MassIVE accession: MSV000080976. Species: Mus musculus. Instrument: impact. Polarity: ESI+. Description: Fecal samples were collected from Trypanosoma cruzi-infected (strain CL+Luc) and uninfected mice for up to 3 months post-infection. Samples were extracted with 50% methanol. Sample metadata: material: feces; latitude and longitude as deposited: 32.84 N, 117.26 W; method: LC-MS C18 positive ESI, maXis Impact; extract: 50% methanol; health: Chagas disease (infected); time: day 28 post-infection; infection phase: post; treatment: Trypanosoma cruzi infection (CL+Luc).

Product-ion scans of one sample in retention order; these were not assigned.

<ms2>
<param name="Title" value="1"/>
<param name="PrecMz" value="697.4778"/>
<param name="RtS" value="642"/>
<productMz>117.0954 424.2746 447.2960 453.2973 482.3167 505.3369 563.3784 621.4198 679.4615 697.4780</productMz>
<intensity>6 8 9 7 7 6 6 7 8 100</intensity>
</ms2>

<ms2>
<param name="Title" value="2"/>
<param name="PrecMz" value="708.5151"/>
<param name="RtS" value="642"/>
<productMz>117.0958 175.1375 446.2881 447.2943 475.3074 505.3357 621.4214 679.4615 695.4576 706.4741</productMz>
<intensity>83 72 85 100 68 91 74 82 72 80</intensity>
</ms2>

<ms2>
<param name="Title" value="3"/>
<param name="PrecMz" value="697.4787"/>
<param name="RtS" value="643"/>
<productMz>117.0956 389.2543 409.2698 424.2752 447.2954 453.2961 482.3174 621.4206 679.4626 697.4789</productMz>
<intensity>7 6 6 7 9 7 7 7 8 100</intensity>
</ms2>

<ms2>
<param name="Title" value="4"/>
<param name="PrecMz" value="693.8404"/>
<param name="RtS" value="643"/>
<productMz>117.0955 389.2523 409.2700 424.2762 447.2938 453.2978 505.3368 621.4207 651.4322 679.4634</productMz>
<intensity>92 70 71 72 100 77 79 84 72 90</intensity>
</ms2>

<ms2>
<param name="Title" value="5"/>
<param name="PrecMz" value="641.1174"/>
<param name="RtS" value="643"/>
<productMz>117.0956 175.1371 389.2548 409.2711 438.2929 447.2960 467.3127 505.3364 563.3784 621.4193</productMz>
<intensity>62 44 71 50 52 100 39 85 70 66</intensity>
</ms2>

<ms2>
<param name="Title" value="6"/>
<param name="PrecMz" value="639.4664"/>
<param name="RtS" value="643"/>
<productMz>117.0957 175.1376 389.2536 409.2704 438.2903 447.2958 467.3130 505.3370 563.3748 621.4190</productMz>
<intensity>79 50 85 53 76 100 47 68 68 53</intensity>
</ms2>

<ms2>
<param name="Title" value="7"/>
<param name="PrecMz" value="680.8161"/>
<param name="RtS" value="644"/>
<productMz>117.0961 447.2946 505.3379 621.4211 677.4611 677.7966 678.1311 678.4558 678.6992 678.9524</productMz>
<intensity>28 31 30 26 75 100 65 63 49 38</intensity>
</ms2>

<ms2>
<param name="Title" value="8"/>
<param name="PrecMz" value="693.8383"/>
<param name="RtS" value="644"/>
<productMz>117.0953 389.2526 424.2742 438.2910 447.2940 453.2946 482.3150 505.3363 621.4192 679.4612</productMz>
<intensity>95 76 75 78 100 77 72 82 89 80</intensity>
</ms2>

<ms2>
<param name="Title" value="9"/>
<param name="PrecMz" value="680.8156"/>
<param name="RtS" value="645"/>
<productMz>117.0957 447.2942 505.3346 563.3784 665.4445 677.4586 677.7953 678.1301 678.4537 678.7009</productMz>
<intensity>54 60 45 43 48 81 100 46 64 59</intensity>
</ms2>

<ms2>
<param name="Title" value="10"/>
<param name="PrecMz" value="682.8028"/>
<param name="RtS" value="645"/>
<productMz>117.0954 402.2614 431.2841 447.2938 460.3025 489.3234 505.3355 621.4196 679.4588 682.8017</productMz>
<intensity>9 8 9 12 8 8 8 8 10 100</intensity>
</ms2>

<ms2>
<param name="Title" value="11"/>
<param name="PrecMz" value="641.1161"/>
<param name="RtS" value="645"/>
<productMz>117.0957 175.1362 389.2529 409.2687 438.2892 447.2948 467.3102 505.3350 563.3770 621.4177</productMz>
<intensity>72 54 86 55 57 100 48 93 73 76</intensity>
</ms2>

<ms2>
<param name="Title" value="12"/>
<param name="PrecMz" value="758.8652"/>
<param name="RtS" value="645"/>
<productMz>115.0796 117.0950 157.1263 175.1367 447.2925 563.3755 755.1704 755.5059 755.8455 756.1767</productMz>
<intensity>41 100 49 73 46 40 57 65 89 46</intensity>
</ms2>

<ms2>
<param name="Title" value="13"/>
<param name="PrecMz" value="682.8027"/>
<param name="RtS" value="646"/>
<productMz>117.0958 431.2832 433.2801 438.2915 447.2956 460.3050 505.3383 621.4222 679.4623 682.8042</productMz>
<intensity>8 10 8 9 10 10 8 8 10 100</intensity>
</ms2>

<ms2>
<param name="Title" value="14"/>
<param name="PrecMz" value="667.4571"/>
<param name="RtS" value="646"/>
<productMz>409.2708 438.2909 447.2963 467.3119 505.3386 563.3799 621.4221 648.1096 648.4492 667.4580</productMz>
<intensity>10 11 15 9 11 9 10 13 15 100</intensity>
</ms2>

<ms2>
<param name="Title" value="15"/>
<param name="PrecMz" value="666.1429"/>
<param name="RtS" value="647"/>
<productMz>389.2550 438.2916 447.2953 505.3385 621.4221 648.1111 662.7873 663.1210 663.4563 663.7881</productMz>
<intensity>18 17 23 18 18 17 64 100 60 31</intensity>
</ms2>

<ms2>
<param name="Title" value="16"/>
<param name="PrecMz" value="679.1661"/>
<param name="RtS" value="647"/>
<productMz>117.0956 409.2724 431.2834 433.2805 447.2963 460.3036 489.3252 505.3375 621.4227 677.4619</productMz>
<intensity>85 79 72 77 100 80 71 84 82 74</intensity>
</ms2>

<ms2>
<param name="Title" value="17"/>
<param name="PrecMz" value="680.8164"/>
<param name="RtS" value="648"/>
<productMz>117.0959 389.2539 431.2825 433.2804 447.2948 505.3347 549.3642 563.3793 621.4187 665.4464</productMz>
<intensity>100 77 73 78 90 85 72 72 78 74</intensity>
</ms2>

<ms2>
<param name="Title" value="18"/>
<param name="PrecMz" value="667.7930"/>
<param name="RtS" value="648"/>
<productMz>389.2541 409.2699 438.2914 447.2955 467.3128 496.3322 505.3383 563.3802 621.4204 667.7929</productMz>
<intensity>9 9 10 11 9 7 9 8 11 100</intensity>
</ms2>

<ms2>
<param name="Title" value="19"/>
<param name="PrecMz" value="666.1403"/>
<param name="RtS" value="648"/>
<productMz>389.2545 409.2711 438.2915 447.2957 505.3366 563.3775 621.4199 662.7864 663.1216 663.4550</productMz>
<intensity>49 44 44 73 62 49 53 62 100 62</intensity>
</ms2>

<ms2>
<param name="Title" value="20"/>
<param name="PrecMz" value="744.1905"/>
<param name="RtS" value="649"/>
<productMz>117.0958 175.1368 447.2953 505.3352 621.4186 679.4634 737.5076 740.8318 741.1699 741.5031</productMz>
<intensity>100 87 59 56 55 53 60 77 82 57</intensity>
</ms2>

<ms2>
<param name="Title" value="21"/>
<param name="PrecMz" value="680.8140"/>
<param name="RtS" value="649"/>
<productMz>117.0957 389.2531 431.2813 433.2778 447.2937 491.3203 505.3349 563.3771 621.4171 665.4449</productMz>
<intensity>92 76 76 80 100 72 83 78 82 72</intensity>
</ms2>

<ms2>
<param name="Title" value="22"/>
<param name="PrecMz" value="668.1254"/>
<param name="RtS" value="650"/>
<productMz>389.2525 409.2681 438.2900 447.2932 467.3093 496.3302 505.3345 563.3755 621.4193 668.1246</productMz>
<intensity>12 12 14 14 12 9 11 11 13 100</intensity>
</ms2>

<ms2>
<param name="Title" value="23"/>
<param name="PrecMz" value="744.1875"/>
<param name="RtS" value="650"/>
<productMz>117.0952 175.1364 439.2805 447.2935 505.3342 621.4172 679.4572 681.4407 737.5004 740.8317</productMz>
<intensity>100 81 61 71 67 61 65 56 63 64</intensity>
</ms2>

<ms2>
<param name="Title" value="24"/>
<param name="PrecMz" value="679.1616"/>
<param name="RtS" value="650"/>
<productMz>117.0953 431.2814 433.2781 438.2895 447.2929 460.3005 491.3190 505.3348 621.4179 665.4462</productMz>
<intensity>92 93 87 91 100 91 90 92 88 88</intensity>
</ms2>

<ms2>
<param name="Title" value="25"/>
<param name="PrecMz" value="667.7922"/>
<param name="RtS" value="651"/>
<productMz>389.2541 409.2699 438.2909 447.2952 467.3114 496.3322 505.3369 563.3792 621.4208 667.7925</productMz>
<intensity>8 7 8 11 7 6 8 7 10 100</intensity>
</ms2>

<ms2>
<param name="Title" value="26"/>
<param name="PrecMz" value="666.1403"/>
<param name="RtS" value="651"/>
<productMz>117.0958 389.2537 409.2694 438.2910 447.2951 467.3123 496.3327 505.3370 563.3787 621.4202</productMz>
<intensity>48 72 52 61 100 57 44 83 74 84</intensity>
</ms2>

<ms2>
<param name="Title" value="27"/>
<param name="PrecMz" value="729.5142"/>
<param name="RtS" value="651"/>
<productMz>117.0958 175.1370 446.2885 447.2948 505.3364 621.4202 679.4606 695.4592 726.1607 726.4962</productMz>
<intensity>100 69 59 73 76 63 62 61 74 89</intensity>
</ms2>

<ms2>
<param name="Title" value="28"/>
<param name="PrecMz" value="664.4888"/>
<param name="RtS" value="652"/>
<productMz>117.0959 389.2527 409.2703 438.2905 447.2946 467.3121 496.3323 505.3361 563.3788 621.4196</productMz>
<intensity>54 75 66 79 100 69 58 88 76 89</intensity>
</ms2>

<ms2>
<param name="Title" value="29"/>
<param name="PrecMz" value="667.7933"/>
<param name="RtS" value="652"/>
<productMz>389.2534 409.2708 438.2909 447.2952 467.3116 496.3334 505.3368 563.3791 621.4203 667.7932</productMz>
<intensity>7 7 8 10 7 5 8 7 9 100</intensity>
</ms2>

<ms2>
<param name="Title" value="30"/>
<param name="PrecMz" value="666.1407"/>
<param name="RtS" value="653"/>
<productMz>117.0958 389.2540 409.2694 438.2914 447.2960 467.3121 496.3329 505.3370 563.3785 621.4204</productMz>
<intensity>53 82 62 65 100 59 52 88 89 90</intensity>
</ms2>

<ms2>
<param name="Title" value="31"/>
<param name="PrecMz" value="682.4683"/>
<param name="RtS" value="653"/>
<productMz>389.2533 431.2825 438.2906 447.2952 460.3039 505.3368 563.3784 621.4207 679.4626 682.4691</productMz>
<intensity>5 4 4 5 4 5 4 5 6 100</intensity>
</ms2>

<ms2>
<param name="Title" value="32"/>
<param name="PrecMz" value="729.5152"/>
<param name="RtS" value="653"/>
<productMz>117.0956 175.1379 417.2678 438.2897 447.2959 475.3098 505.3356 563.3790 621.4205 679.4623</productMz>
<intensity>100 91 70 64 99 72 74 83 79 76</intensity>
</ms2>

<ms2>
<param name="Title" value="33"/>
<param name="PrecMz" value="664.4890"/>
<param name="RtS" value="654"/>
<productMz>380.2499 389.2544 409.2699 438.2915 447.2949 467.3115 496.3337 505.3366 563.3784 621.4202</productMz>
<intensity>50 79 62 74 100 64 52 82 77 84</intensity>
</ms2>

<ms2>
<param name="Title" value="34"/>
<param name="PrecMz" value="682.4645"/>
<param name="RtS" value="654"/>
<productMz>117.0954 433.2781 447.2921 460.3021 467.3096 505.3360 621.4167 665.4432 679.4593 682.4656</productMz>
<intensity>5 5 7 5 5 5 5 5 6 100</intensity>
</ms2>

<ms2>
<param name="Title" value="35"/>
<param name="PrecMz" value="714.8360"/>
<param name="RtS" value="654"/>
<productMz>117.0953 175.1364 389.2517 419.2631 447.2934 679.4580 709.4710 711.4830 711.8170 712.1522</productMz>
<intensity>100 75 86 71 91 81 78 76 100 77</intensity>
</ms2>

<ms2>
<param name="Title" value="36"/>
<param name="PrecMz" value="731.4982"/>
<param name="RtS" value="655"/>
<productMz>117.0955 438.2889 446.2863 447.2927 475.3072 505.3346 563.3759 621.4171 679.4594 731.4990</productMz>
<intensity>6 6 7 7 7 6 6 6 6 100</intensity>
</ms2>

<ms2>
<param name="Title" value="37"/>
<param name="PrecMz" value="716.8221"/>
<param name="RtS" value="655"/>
<productMz>117.0954 409.2694 424.2738 438.2889 447.2936 453.2936 482.3140 505.3351 679.4568 716.8235</productMz>
<intensity>7 6 7 7 7 8 6 6 7 100</intensity>
</ms2>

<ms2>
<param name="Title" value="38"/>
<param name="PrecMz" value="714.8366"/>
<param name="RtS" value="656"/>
<productMz>117.0954 419.2625 447.2947 453.2950 477.3040 505.3347 511.3353 621.4179 679.4608 709.4711</productMz>
<intensity>100 76 95 87 78 84 76 86 78 75</intensity>
</ms2>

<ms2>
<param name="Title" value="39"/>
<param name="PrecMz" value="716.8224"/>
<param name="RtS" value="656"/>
<productMz>117.0951 424.2735 438.2878 447.2935 453.2941 482.3148 511.3358 679.4600 709.4698 716.8232</productMz>
<intensity>7 7 6 7 8 7 6 6 6 100</intensity>
</ms2>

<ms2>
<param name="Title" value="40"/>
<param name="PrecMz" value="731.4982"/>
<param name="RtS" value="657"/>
<productMz>117.0957 417.2654 446.2867 447.2937 475.3074 504.3288 505.3350 533.3492 679.4613 731.4995</productMz>
<intensity>6 6 7 8 7 6 7 6 6 100</intensity>
</ms2>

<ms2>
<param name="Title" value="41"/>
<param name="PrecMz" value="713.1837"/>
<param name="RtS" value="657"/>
<productMz>117.0955 175.1360 424.2742 447.2933 453.2950 467.3123 482.3140 505.3360 679.4595 709.4720</productMz>
<intensity>90 82 90 92 100 81 86 78 81 92</intensity>
</ms2>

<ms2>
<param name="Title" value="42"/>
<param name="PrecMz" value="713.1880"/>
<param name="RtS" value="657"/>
<productMz>117.0957 438.2916 453.2971 467.3127 482.3178 505.3367 511.3388 563.3792 679.4634 709.4750</productMz>
<intensity>100 69 80 69 65 75 66 65 72 69</intensity>
</ms2>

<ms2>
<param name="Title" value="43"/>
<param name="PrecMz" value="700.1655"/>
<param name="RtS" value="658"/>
<productMz>117.0958 175.1377 438.2942 447.2961 505.3367 679.4597 696.8101 697.1446 697.4766 697.8131</productMz>
<intensity>33 35 31 33 31 32 67 100 67 39</intensity>
</ms2>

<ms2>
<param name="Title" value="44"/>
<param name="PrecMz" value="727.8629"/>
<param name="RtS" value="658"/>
<productMz>117.0959 175.1380 389.2538 438.2927 446.2893 447.2948 505.3380 621.4200 702.1530 725.4939</productMz>
<intensity>95 79 81 84 87 100 76 82 85 81</intensity>
</ms2>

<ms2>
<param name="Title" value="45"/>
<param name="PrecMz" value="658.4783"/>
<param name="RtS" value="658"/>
<productMz>117.0968 389.2537 409.2722 438.2922 447.2977 467.3115 505.3376 563.3799 621.4194 655.9473</productMz>
<intensity>100 100 74 71 98 70 85 80 68 71</intensity>
</ms2>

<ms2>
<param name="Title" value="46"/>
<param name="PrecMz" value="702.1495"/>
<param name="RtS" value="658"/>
<productMz>117.0960 431.2826 438.2905 447.2953 460.3034 467.3120 489.3243 505.3363 682.4705 702.1511</productMz>
<intensity>9 8 8 9 9 8 8 8 8 100</intensity>
</ms2>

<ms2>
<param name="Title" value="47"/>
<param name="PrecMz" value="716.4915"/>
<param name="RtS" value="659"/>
<productMz>117.0956 424.2755 447.2968 453.2949 482.3170 505.3382 621.4216 679.4625 709.4728 716.4915</productMz>
<intensity>4 4 5 4 5 4 4 4 4 100</intensity>
</ms2>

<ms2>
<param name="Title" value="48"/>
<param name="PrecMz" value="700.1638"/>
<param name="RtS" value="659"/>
<productMz>117.0957 175.1373 389.2526 402.2640 447.2962 505.3372 563.3759 665.4453 679.4606 697.1439</productMz>
<intensity>83 77 70 69 93 75 69 71 77 100</intensity>
</ms2>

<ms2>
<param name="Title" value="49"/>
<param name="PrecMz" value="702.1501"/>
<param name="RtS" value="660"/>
<productMz>409.2711 431.2818 438.2916 447.2961 460.3029 467.3133 489.3253 505.3362 679.4634 702.1496</productMz>
<intensity>8 8 8 8 8 8 8 8 9 100</intensity>
</ms2>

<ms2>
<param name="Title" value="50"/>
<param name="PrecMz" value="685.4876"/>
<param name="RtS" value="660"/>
<productMz>447.2971 505.3369 667.4564 667.7924 682.1328 682.2033 682.4667 682.8037 683.1379 683.4730</productMz>
<intensity>11 11 18 14 59 12 100 50 28 11</intensity>
</ms2>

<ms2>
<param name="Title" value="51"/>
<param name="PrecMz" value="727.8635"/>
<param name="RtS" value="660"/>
<productMz>117.0956 446.2881 475.3079 563.3749 679.4636 701.4813 701.8165 702.1514 702.4868 725.4920</productMz>
<intensity>41 31 41 32 36 64 100 90 31 35</intensity>
</ms2>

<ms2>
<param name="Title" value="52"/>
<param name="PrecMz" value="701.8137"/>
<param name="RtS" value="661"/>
<productMz>117.0950 431.2817 438.2895 447.2936 460.3022 505.3356 563.3769 665.4456 679.4596 701.8134</productMz>
<intensity>5 5 6 6 5 5 5 5 5 100</intensity>
</ms2>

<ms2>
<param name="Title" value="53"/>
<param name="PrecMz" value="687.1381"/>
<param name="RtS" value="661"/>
<productMz>409.2682 438.2881 447.2942 467.3101 505.3359 621.4188 667.4568 667.7904 679.4583 687.1379</productMz>
<intensity>9 9 11 10 9 9 12 12 10 100</intensity>
</ms2>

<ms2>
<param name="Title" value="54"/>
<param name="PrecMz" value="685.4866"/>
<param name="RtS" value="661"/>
<productMz>389.2515 447.2932 505.3358 621.4188 667.7910 679.4605 682.1333 682.4652 682.8011 683.1346</productMz>
<intensity>21 26 20 21 19 23 59 100 48 27</intensity>
</ms2>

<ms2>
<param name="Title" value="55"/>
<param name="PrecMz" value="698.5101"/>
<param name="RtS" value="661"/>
<productMz>117.0954 431.2821 433.2784 447.2924 460.3021 489.3216 505.3342 621.4185 665.4443 679.4597</productMz>
<intensity>95 85 96 94 85 100 86 90 91 87</intensity>
</ms2>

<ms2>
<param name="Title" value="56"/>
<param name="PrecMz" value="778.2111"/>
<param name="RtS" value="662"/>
<productMz>99.0850 115.0801 117.0950 157.1270 175.1367 233.1784 447.2934 519.3320 679.4605 737.5043</productMz>
<intensity>69 64 100 64 95 63 86 69 63 68</intensity>
</ms2>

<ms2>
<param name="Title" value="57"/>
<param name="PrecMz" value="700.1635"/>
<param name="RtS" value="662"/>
<productMz>117.0954 433.2795 447.2950 460.3040 491.3225 505.3369 563.3790 621.4194 665.4468 679.4607</productMz>
<intensity>100 80 100 84 79 83 81 86 76 92</intensity>
</ms2>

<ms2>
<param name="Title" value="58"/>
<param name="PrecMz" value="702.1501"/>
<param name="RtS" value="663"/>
<productMz>117.0957 402.2625 409.2702 431.2817 433.2805 438.2910 447.2956 489.3253 679.4612 702.1503</productMz>
<intensity>6 6 6 8 6 8 7 6 6 100</intensity>
</ms2>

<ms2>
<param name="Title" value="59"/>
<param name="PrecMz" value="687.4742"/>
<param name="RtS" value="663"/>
<productMz>389.2542 409.2708 438.2910 447.2959 467.3127 505.3371 563.3801 621.4208 679.4626 687.4755</productMz>
<intensity>11 13 13 15 14 12 11 12 15 100</intensity>
</ms2>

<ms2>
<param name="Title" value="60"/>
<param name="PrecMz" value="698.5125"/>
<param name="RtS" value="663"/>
<productMz>117.0958 409.2702 431.2834 433.2795 438.2907 447.2951 460.3043 489.3250 563.3782 679.4617</productMz>
<intensity>86 86 95 98 100 98 97 90 90 86</intensity>
</ms2>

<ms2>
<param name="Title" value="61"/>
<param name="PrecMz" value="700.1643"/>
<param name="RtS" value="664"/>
<productMz>117.0962 409.2704 433.2801 438.2920 447.2959 505.3379 563.3795 621.4197 665.4455 679.4626</productMz>
<intensity>100 77 84 79 98 87 74 76 74 87</intensity>
</ms2>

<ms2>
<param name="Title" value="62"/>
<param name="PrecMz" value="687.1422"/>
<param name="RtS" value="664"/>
<productMz>409.2707 438.2924 447.2970 467.3125 496.3326 505.3374 563.3787 621.4223 679.4653 687.1409</productMz>
<intensity>7 8 9 8 6 8 7 8 9 100</intensity>
</ms2>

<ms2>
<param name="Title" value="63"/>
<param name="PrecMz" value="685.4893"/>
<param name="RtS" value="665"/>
<productMz>117.0962 389.2543 409.2710 438.2921 447.2961 467.3127 505.3384 563.3799 621.4217 679.4631</productMz>
<intensity>60 77 70 72 99 66 90 85 81 100</intensity>
</ms2>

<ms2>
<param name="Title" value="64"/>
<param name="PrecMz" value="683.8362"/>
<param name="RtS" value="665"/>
<productMz>389.2540 409.2702 438.2921 447.2967 467.3131 496.3333 505.3374 563.3803 621.4211 679.4633</productMz>
<intensity>79 77 91 97 88 70 89 76 86 100</intensity>
</ms2>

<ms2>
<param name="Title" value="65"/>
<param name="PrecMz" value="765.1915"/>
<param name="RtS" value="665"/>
<productMz>117.0961 410.2593 438.2912 447.2970 468.3033 497.3227 526.3469 555.3677 621.4212 765.1915</productMz>
<intensity>6 4 5 4 5 4 4 4 4 100</intensity>
</ms2>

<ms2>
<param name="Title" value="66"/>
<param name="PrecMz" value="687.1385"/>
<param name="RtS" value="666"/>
<productMz>409.2694 438.2896 447.2940 467.3107 496.3316 505.3353 563.3781 621.4193 679.4600 687.1387</productMz>
<intensity>7 9 9 7 7 7 7 7 9 100</intensity>
</ms2>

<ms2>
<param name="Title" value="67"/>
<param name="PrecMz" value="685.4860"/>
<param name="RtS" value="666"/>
<productMz>389.2532 409.2688 438.2910 447.2937 467.3110 496.3308 505.3354 563.3771 621.4191 679.4611</productMz>
<intensity>76 64 72 100 67 63 82 83 84 94</intensity>
</ms2>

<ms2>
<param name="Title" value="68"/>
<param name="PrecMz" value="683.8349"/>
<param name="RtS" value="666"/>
<productMz>389.2531 409.2681 438.2901 447.2936 467.3104 496.3316 505.3356 563.3776 621.4197 679.4606</productMz>
<intensity>72 82 93 100 86 68 84 80 89 96</intensity>
</ms2>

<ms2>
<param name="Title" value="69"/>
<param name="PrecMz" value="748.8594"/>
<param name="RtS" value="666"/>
<productMz>117.0955 157.1261 175.1373 389.2541 447.2923 505.3353 563.3774 737.5011 745.5020 745.8406</productMz>
<intensity>100 58 74 57 74 61 70 62 57 67</intensity>
</ms2>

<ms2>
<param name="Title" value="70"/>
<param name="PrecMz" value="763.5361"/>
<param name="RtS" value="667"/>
<productMz>117.0956 157.1252 175.1366 438.2888 447.2957 468.3000 497.3242 526.3452 621.4189 737.5021</productMz>
<intensity>100 70 83 61 68 71 79 63 75 71</intensity>
</ms2>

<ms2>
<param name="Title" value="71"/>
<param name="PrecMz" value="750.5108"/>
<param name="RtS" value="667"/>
<productMz>117.0948 417.2676 446.2851 447.2919 475.3072 504.3282 505.3328 679.4559 737.5007 750.5120</productMz>
<intensity>5 4 5 4 4 4 4 4 4 100</intensity>
</ms2>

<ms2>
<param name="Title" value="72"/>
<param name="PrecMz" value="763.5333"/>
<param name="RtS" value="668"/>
<productMz>117.0952 175.1365 233.1774 409.2656 468.3006 497.3183 563.3755 621.4172 679.4573 737.5003</productMz>
<intensity>100 74 58 58 80 54 57 61 67 69</intensity>
</ms2>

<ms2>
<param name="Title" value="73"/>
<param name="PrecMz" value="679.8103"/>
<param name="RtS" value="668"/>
<productMz>117.0951 175.1363 389.2517 409.2687 438.2897 447.2932 467.3104 505.3345 563.3773 621.4175</productMz>
<intensity>74 61 70 54 55 100 56 83 63 71</intensity>
</ms2>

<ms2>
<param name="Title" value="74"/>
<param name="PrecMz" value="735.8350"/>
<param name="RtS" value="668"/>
<productMz>424.2756 438.2888 447.2939 453.2935 467.3092 482.3164 511.3347 687.1391 709.4722 735.8365</productMz>
<intensity>5 6 5 5 5 6 5 5 5 100</intensity>
</ms2>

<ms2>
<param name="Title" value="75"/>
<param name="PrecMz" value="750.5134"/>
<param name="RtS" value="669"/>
<productMz>117.0958 446.2871 447.2950 467.3108 475.3076 504.3295 505.3353 679.4613 737.5040 750.5129</productMz>
<intensity>5 5 5 4 4 4 5 4 4 100</intensity>
</ms2>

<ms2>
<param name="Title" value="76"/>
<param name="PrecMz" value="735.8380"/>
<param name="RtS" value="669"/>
<productMz>117.0953 175.1366 395.2530 424.2759 447.2975 453.2948 482.3167 511.3373 679.4586 735.8383</productMz>
<intensity>6 5 5 5 5 5 6 5 5 100</intensity>
</ms2>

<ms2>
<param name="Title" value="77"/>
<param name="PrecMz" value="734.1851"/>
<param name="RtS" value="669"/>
<productMz>117.0952 175.1370 447.2931 453.2953 482.3148 686.8055 687.1389 709.4702 730.8316 731.1655</productMz>
<intensity>100 94 79 80 81 88 98 85 97 89</intensity>
</ms2>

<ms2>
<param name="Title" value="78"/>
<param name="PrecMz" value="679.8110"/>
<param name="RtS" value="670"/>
<productMz>117.0953 175.1366 389.2534 409.2709 438.2907 447.2945 467.3119 505.3364 563.3769 621.4187</productMz>
<intensity>72 46 62 55 57 100 56 91 72 71</intensity>
</ms2>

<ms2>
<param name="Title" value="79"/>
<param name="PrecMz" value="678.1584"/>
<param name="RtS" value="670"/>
<productMz>117.0956 389.2532 409.2696 438.2909 447.2955 467.3113 505.3363 563.3771 674.7014 674.9518</productMz>
<intensity>73 77 65 76 93 76 73 60 100 82</intensity>
</ms2>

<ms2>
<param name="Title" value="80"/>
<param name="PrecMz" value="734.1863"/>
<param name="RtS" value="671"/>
<productMz>117.0952 175.1367 419.2616 424.2753 447.2952 453.2942 482.3179 505.3382 621.4191 679.4601</productMz>
<intensity>100 75 61 70 76 72 64 63 61 70</intensity>
</ms2>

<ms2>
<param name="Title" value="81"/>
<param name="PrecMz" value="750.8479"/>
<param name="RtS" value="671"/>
<productMz>117.0953 417.2664 438.2913 446.2875 447.2928 475.3087 504.3306 505.3346 533.3519 750.8480</productMz>
<intensity>6 5 6 6 7 7 6 6 5 100</intensity>
</ms2>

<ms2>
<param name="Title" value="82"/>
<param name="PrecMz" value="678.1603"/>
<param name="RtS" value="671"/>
<productMz>117.0956 175.1363 389.2533 409.2702 438.2901 447.2951 505.3358 674.7000 674.9490 675.2042</productMz>
<intensity>49 50 56 57 55 75 66 100 91 67</intensity>
</ms2>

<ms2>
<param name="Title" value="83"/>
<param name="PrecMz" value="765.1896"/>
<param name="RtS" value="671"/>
<productMz>117.0963 438.2908 439.2801 467.3113 468.3009 496.3308 526.3444 679.4633 737.5014 765.1899</productMz>
<intensity>5 5 6 5 5 5 5 5 5 100</intensity>
</ms2>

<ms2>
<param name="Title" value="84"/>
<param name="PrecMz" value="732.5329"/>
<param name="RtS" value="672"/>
<productMz>117.0958 409.2693 424.2747 438.2913 447.2946 453.2956 482.3160 511.3363 563.3774 679.4619</productMz>
<intensity>100 71 78 80 72 81 91 73 69 73</intensity>
</ms2>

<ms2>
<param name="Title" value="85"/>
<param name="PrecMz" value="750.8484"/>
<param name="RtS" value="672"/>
<productMz>388.2460 417.2674 446.2864 447.2944 475.3085 533.3491 563.3797 679.4629 737.5030 750.8476</productMz>
<intensity>6 6 7 7 6 6 6 6 6 100</intensity>
</ms2>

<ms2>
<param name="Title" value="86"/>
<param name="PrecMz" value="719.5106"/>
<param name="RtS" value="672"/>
<productMz>117.0958 433.2794 447.2935 621.4200 701.4795 701.8159 716.1536 716.4902 716.8237 717.1579</productMz>
<intensity>35 27 31 25 30 31 71 100 69 36</intensity>
</ms2>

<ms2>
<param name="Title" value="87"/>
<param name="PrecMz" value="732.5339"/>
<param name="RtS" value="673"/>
<productMz>117.0958 175.1373 395.2536 409.2697 424.2735 447.2962 453.2947 467.3120 482.3151 679.4645</productMz>
<intensity>93 84 69 73 79 96 100 70 84 74</intensity>
</ms2>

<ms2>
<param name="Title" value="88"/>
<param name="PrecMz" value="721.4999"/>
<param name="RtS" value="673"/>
<productMz>409.2710 431.2851 467.3113 489.3212 505.3343 518.3474 679.4633 701.4824 701.8124 721.4974</productMz>
<intensity>8 10 9 8 9 9 9 12 13 100</intensity>
</ms2>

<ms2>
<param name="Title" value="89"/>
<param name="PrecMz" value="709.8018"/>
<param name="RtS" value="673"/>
<productMz>686.8048 687.1393 687.4752 687.8102 706.1531 706.4863 706.8221 707.1564 707.4847 707.7225</productMz>
<intensity>62 69 48 26 62 100 72 32 18 11</intensity>
</ms2>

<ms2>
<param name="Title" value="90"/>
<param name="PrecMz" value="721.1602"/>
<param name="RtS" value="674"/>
<productMz>117.0955 431.2797 433.2765 438.2878 447.2919 467.3096 489.3235 679.4594 701.4765 721.1596</productMz>
<intensity>6 6 5 6 6 6 5 5 5 100</intensity>
</ms2>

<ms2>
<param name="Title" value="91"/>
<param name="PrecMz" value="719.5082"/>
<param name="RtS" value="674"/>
<productMz>117.0956 409.2674 431.2780 447.2924 460.2997 665.4379 679.4564 716.1517 716.4888 716.8208</productMz>
<intensity>58 44 44 48 54 48 46 69 100 54</intensity>
</ms2>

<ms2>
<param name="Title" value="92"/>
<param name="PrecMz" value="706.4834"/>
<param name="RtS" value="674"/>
<productMz>389.2525 438.2904 447.2920 621.4151 679.4597 686.8030 687.1357 687.4734 687.8041 706.4837</productMz>
<intensity>9 9 10 10 11 50 49 30 11 100</intensity>
</ms2>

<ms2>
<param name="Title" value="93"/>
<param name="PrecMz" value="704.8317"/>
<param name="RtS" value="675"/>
<productMz>447.2928 679.4585 686.8022 687.1365 687.4697 701.4767 701.8113 702.1467 702.4798 702.8146</productMz>
<intensity>8 8 24 23 12 69 100 67 39 15</intensity>
</ms2>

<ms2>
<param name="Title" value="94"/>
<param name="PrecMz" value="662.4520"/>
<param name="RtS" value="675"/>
<productMz>117.0941 133.0877 175.1371 525.3499 659.2026 659.4484 659.9375 660.1871 660.4384 660.6921</productMz>
<intensity>50 41 37 39 48 66 49 100 61 42</intensity>
</ms2>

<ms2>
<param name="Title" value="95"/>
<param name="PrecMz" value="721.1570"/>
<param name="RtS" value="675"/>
<productMz>117.0945 409.2661 431.2780 447.2897 460.3008 467.3083 505.3318 518.3406 679.4588 721.1573</productMz>
<intensity>6 5 5 6 6 6 4 5 5 100</intensity>
</ms2>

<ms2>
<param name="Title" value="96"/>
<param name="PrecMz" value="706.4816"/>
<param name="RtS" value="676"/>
<productMz>389.2501 438.2884 447.2902 467.3094 621.4141 679.4547 686.8010 687.1359 687.4698 706.4821</productMz>
<intensity>9 10 9 10 9 10 29 27 16 100</intensity>
</ms2>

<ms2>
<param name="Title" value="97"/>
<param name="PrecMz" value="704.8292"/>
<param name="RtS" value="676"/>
<productMz>438.2878 505.3332 679.4589 686.8015 687.1348 701.4774 701.8110 702.1458 702.4787 702.8162</productMz>
<intensity>11 11 11 26 22 56 100 62 26 11</intensity>
</ms2>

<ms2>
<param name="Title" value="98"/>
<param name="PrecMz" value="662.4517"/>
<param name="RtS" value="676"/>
<productMz>117.0952 133.0893 175.1357 447.2926 496.3303 659.1974 659.4473 659.6907 659.9307 660.1881</productMz>
<intensity>100 56 68 60 60 66 87 61 69 91</intensity>
</ms2>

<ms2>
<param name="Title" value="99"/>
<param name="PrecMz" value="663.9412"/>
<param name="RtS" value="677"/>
<productMz>117.0941 133.0902 417.2622 438.2867 439.2762 468.3004 490.3093 504.3214 548.3572 663.9395</productMz>
<intensity>8 11 8 7 7 7 8 8 9 100</intensity>
</ms2>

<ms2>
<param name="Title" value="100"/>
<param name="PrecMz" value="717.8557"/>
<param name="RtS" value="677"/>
<productMz>117.0956 389.2522 402.2593 431.2798 438.2899 447.2918 460.3013 467.3087 489.3222 679.4576</productMz>
<intensity>90 76 72 100 82 79 85 73 74 77</intensity>
</ms2>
